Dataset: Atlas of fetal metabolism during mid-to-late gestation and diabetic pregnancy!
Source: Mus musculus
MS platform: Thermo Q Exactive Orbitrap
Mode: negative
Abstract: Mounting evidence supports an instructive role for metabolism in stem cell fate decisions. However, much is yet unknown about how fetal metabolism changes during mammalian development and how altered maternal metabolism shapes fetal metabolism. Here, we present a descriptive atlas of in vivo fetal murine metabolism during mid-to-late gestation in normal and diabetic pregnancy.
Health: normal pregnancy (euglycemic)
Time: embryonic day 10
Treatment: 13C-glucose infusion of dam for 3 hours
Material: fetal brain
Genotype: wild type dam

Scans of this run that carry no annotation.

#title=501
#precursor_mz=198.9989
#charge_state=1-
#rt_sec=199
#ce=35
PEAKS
- 58.9925 (20)
- 68.9944 (27)
- 128.9955 (100)
- 146.9862 (13)
- 181.1334 (18)
//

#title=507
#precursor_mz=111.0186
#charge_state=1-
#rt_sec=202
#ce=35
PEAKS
- 67.0175 (4)
- 68.0127 (3)
- 111.0187 (100)
//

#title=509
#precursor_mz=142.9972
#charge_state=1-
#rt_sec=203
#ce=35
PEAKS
- 56.9944 (100)
- 60.9917 (18)
- 71.0490 (16)
- 73.0396 (13)
- 83.0490 (27)
- 87.0074 (40)
- 99.0799 (12)
- 100.9841 (30)
- 101.0592 (24)
- 127.0030 (16)
//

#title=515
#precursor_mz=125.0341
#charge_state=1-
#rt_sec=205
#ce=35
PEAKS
- 52.0746 (31)
- 62.9628 (100)
- 70.9240 (33)
- 78.9576 (64)
- 95.9535 (34)
- 96.9587 (39)
- 103.1198 (34)
- 125.0341 (82)
//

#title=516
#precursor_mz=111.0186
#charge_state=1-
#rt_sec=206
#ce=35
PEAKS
- 57.9517 (7)
- 68.9943 (100)
- 69.0330 (14)
- 92.9950 (9)
- 96.0080 (10)
//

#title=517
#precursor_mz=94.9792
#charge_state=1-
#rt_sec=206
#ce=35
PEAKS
- 76.9686 (100)
- 94.9792 (58)
//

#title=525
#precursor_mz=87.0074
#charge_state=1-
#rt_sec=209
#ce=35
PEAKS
- 59.0125 (7)
- 59.9840 (4)
- 87.0074 (100)
//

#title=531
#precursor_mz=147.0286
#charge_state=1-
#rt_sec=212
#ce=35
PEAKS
- 57.0330 (36)
- 59.0124 (100)
- 71.0125 (29)
- 87.0072 (41)
- 91.9468 (30)
- 94.0258 (24)
- 147.0279 (69)
//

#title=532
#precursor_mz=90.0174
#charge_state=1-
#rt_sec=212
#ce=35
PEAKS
- 61.0191 (13)
- 67.9728 (7)
- 74.9896 (14)
- 90.0174 (100)
//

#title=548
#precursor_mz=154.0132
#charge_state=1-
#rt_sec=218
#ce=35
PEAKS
- 69.9222 (22)
- 97.9995 (34)
- 111.0074 (63)
- 111.0186 (100)
- 126.0701 (25)
- 146.9280 (25)
//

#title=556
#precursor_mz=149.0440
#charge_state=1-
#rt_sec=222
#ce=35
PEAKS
- 56.0270 (63)
- 59.0126 (71)
- 78.9575 (100)
//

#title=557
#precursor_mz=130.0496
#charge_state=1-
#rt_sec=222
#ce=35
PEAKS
- 63.0719 (15)
- 71.0127 (21)
- 88.0390 (100)
- 90.0462 (26)
- 90.9701 (19)
- 91.0487 (34)
- 103.9194 (18)
- 122.9098 (20)
- 126.9346 (19)
//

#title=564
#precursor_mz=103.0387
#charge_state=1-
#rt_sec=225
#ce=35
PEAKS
- 57.0332 (21)
- 59.0125 (100)
- 60.0077 (18)
- 103.0386 (55)
//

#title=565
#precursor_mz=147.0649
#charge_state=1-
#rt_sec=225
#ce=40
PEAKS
- 52.9723 (17)
- 59.0124 (100)
- 70.0283 (46)
- 85.0280 (41)
- 87.0073 (60)
- 101.0593 (31)
- 137.0511 (24)
- 147.0649 (53)
//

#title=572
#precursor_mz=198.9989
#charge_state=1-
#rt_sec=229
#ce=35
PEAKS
- 58.9925 (24)
- 68.9943 (31)
- 128.9955 (100)
- 146.9862 (17)
- 181.1333 (6)
//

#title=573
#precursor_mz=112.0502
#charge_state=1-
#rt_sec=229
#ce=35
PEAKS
- 62.0886 (1)
- 68.9943 (13)
- 112.0503 (100)
//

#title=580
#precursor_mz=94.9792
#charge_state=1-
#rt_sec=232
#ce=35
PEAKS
- 76.9686 (100)
- 94.9792 (57)
//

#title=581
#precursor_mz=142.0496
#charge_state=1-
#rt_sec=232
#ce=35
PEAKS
- 55.9840 (3)
- 62.9276 (2)
- 67.8873 (3)
- 78.9988 (4)
- 80.0492 (7)
- 98.0598 (4)
- 99.0072 (6)
- 99.0437 (7)
- 129.9801 (3)
- 142.0496 (100)
//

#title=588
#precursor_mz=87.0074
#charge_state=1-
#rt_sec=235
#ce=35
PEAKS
- 59.0124 (7)
- 67.0088 (5)
- 87.0074 (100)
//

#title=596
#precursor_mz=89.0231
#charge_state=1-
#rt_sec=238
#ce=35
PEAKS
- 59.0124 (20)
- 67.9685 (7)
- 69.0111 (8)
- 73.0188 (12)
- 74.9895 (100)
- 75.9609 (15)
//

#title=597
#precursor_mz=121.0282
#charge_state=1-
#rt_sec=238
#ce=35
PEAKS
- 63.9365 (1)
- 75.9358 (1)
- 93.0332 (8)
- 108.0207 (3)
- 121.0281 (100)
//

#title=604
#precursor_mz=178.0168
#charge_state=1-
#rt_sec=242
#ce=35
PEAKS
- 70.0284 (12)
- 79.9558 (10)
- 80.9637 (26)
- 94.9794 (2)
- 106.9794 (13)
- 121.9902 (3)
- 133.9905 (2)
- 148.9997 (3)
- 150.0218 (13)
- 178.0167 (100)
//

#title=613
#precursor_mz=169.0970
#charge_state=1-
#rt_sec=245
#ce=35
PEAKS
- 62.0849 (3)
- 68.0127 (3)
- 71.0125 (6)
- 81.9516 (7)
- 82.0285 (4)
- 122.0913 (3)
- 125.0343 (8)
- 125.0958 (16)
- 169.0970 (100)
//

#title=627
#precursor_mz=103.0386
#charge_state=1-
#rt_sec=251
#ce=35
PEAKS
- 57.0333 (4)
- 59.0125 (100)
- 60.0077 (5)
- 73.0281 (39)
- 103.0387 (26)
//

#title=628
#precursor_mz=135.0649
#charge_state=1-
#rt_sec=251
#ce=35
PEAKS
- 55.0176 (5)
- 69.0332 (7)
- 71.0124 (7)
- 85.0281 (15)
- 87.0438 (100)
- 109.9406 (5)
- 135.0648 (15)
//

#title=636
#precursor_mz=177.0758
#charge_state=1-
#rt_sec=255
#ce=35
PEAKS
- 78.9574 (12)
- 79.9559 (15)
- 80.9637 (25)
- 82.9596 (12)
- 87.0075 (13)
- 88.0389 (15)
- 89.0231 (23)
- 136.0138 (14)
- 148.9996 (100)
- 151.0253 (10)
//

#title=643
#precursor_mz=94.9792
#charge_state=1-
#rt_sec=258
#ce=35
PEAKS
- 76.9686 (100)
- 94.9791 (51)
//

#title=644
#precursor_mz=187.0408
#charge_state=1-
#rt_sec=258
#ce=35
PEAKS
- 71.0125 (4)
- 114.0228 (2)
- 115.0194 (46)
- 116.0225 (2)
- 187.0406 (100)
//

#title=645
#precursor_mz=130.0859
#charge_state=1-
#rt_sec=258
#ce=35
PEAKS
- 58.0284 (2)
- 68.9941 (1)
- 87.0438 (1)
- 88.0390 (7)
- 130.0859 (100)
//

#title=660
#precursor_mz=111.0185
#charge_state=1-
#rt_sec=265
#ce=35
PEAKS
- 58.9563 (9)
- 68.9943 (100)
- 76.0498 (10)
- 95.0541 (10)
- 106.0390 (11)
//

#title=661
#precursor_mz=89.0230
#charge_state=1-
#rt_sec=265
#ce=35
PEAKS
- 59.0125 (100)
- 71.0123 (10)
- 71.9663 (10)
- 72.9919 (31)
- 73.0192 (87)
- 74.0224 (54)
- 74.9894 (81)
- 74.9982 (11)
- 77.9954 (10)
- 89.0229 (21)
//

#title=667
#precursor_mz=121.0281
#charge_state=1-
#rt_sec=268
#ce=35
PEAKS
- 51.9608 (1)
- 53.0521 (1)
- 59.0015 (2)
- 72.0224 (1)
- 74.9382 (1)
- 79.9561 (2)
- 93.0332 (9)
- 94.9913 (2)
- 108.0207 (2)
- 121.0281 (100)
//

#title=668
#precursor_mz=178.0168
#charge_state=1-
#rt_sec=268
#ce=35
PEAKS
- 60.9918 (5)
- 70.0284 (12)
- 79.9558 (11)
- 80.9637 (25)
- 106.9793 (13)
- 133.9900 (2)
- 134.0345 (9)
- 148.9993 (3)
- 150.0217 (15)
- 178.0166 (100)
//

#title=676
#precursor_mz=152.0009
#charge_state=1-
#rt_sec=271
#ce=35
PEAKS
- 79.9559 (16)
- 80.9638 (5)
- 88.0389 (2)
- 106.9794 (18)
- 109.0391 (1)
- 149.9855 (1)
- 152.0010 (100)
//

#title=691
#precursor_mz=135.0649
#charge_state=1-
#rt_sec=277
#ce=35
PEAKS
- 55.0175 (6)
- 69.0332 (9)
- 71.0124 (8)
- 85.0281 (16)
- 87.0437 (100)
- 90.9699 (3)
- 94.9794 (6)
- 109.9406 (15)
- 135.0648 (14)
//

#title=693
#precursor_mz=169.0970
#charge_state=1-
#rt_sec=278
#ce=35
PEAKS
- 71.0124 (4)
- 125.0964 (16)
- 127.1212 (3)
- 130.0861 (16)
- 143.1055 (3)
- 169.0969 (100)
//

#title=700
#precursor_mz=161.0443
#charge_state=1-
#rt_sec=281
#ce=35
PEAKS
- 61.9868 (19)
- 72.0076 (42)
- 89.0360 (9)
- 94.9618 (10)
- 119.0235 (26)
- 120.0444 (66)
- 130.8413 (11)
- 147.0440 (100)
//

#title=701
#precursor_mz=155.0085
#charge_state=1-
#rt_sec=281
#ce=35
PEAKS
- 111.0186 (100)
- 112.0221 (6)
//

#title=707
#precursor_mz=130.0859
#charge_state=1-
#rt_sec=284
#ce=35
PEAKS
- 59.0237 (1)
- 130.0860 (100)
//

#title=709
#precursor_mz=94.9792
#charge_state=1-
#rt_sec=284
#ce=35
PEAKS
- 76.9686 (100)
- 94.9792 (53)
//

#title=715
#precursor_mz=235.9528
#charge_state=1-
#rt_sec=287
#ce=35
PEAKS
- 61.9869 (100)
- 220.1463 (7)
- 221.1493 (3)
//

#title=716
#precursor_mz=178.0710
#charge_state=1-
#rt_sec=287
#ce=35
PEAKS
- 60.9917 (100)
- 61.9870 (4)
- 116.0704 (7)
//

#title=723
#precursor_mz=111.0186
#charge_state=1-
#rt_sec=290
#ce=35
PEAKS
- 50.0602 (3)
- 67.0288 (8)
- 68.0129 (7)
- 68.0238 (6)
- 83.0125 (4)
- 83.0486 (5)
- 111.0187 (100)
//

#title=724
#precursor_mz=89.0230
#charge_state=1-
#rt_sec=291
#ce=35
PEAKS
- 71.0124 (3)
- 87.0073 (1)
- 89.0230 (100)
//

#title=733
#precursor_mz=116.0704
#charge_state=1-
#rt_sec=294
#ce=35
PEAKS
- 59.9839 (100)
- 60.9917 (43)
- 71.0125 (5)
- 72.0440 (10)
- 72.9683 (19)
- 73.0281 (19)
- 74.0233 (66)
- 86.0234 (18)
- 98.0233 (13)
- 116.0703 (34)
//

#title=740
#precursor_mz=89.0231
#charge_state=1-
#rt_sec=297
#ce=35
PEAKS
- 59.0125 (30)
- 68.9360 (7)
- 73.0191 (8)
- 74.9894 (100)
- 75.9612 (8)
//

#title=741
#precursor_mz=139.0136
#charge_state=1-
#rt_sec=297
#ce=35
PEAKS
- 67.0287 (7)
- 95.0237 (100)
//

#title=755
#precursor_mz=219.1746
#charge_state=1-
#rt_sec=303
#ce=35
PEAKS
- 219.0791 (1)
- 219.1177 (1)
- 219.1397 (1)
- 219.1746 (100)
- 219.2195 (1)
- 219.2589 (1)
//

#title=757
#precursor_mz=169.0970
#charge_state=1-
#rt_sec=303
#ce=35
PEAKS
- 71.0124 (7)
- 82.0288 (5)
- 117.8525 (3)
- 125.0958 (9)
- 126.0296 (10)
- 130.0867 (3)
- 149.8859 (3)
- 169.0970 (100)
//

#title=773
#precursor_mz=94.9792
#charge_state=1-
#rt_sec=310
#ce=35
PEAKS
- 76.9686 (100)
- 94.9792 (47)
//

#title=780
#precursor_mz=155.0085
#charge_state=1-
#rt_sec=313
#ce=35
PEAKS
- 70.0285 (31)
- 76.0260 (11)
- 83.0441 (11)
- 90.9701 (38)
- 105.8811 (12)
- 112.0223 (32)
- 113.0254 (40)
- 113.0347 (71)
- 113.0594 (100)
- 114.0189 (15)
//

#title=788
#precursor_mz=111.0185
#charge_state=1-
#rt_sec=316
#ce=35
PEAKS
- 51.0666 (12)
- 56.9489 (14)
- 69.9747 (16)
- 83.0125 (38)
- 111.0185 (100)
//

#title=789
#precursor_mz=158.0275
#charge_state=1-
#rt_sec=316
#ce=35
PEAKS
- 51.1702 (29)
- 54.2043 (24)
- 57.2686 (27)
- 57.2875 (29)
- 58.2815 (29)
- 67.1588 (29)
- 67.8447 (32)
- 115.0414 (100)
- 115.0753 (72)
//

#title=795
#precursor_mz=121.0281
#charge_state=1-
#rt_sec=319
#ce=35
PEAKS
- 77.0199 (2)
- 93.0329 (10)
- 94.9918 (3)
- 108.0209 (3)
- 121.0281 (100)
//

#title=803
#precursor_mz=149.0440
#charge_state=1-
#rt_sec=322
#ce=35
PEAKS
- 75.0074 (36)
- 89.0230 (97)
- 123.9121 (24)
- 149.0446 (100)
//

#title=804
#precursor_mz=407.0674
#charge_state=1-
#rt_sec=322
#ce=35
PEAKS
- 62.9627 (59)
- 80.9732 (19)
- 181.0261 (4)
- 199.0366 (68)
- 207.0234 (7)
- 225.0343 (5)
- 270.9945 (12)
- 325.0863 (22)
- 343.0966 (100)
- 389.0578 (18)
//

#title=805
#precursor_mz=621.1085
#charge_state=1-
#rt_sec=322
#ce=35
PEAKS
- 62.9627 (5)
- 199.0366 (100)
- 421.0597 (4)
//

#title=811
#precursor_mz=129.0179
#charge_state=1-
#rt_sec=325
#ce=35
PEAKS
- 55.0175 (4)
- 57.0332 (45)
- 58.9925 (64)
- 67.0175 (100)
- 68.0209 (4)
- 68.9943 (51)
- 71.0125 (5)
- 83.0124 (4)
- 85.0281 (16)
- 129.0175 (11)
//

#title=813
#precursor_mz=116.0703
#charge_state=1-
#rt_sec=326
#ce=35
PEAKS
- 59.9839 (1)
- 60.9917 (7)
- 72.0441 (1)
- 72.9684 (3)
- 73.0281 (4)
- 74.0234 (3)
- 98.0232 (1)
- 111.9259 (1)
- 116.0704 (100)
//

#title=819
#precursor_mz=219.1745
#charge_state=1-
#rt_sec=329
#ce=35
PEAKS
- 219.0818 (1)
- 219.1296 (1)
- 219.1747 (100)
- 219.2095 (1)
- 219.2548 (1)
//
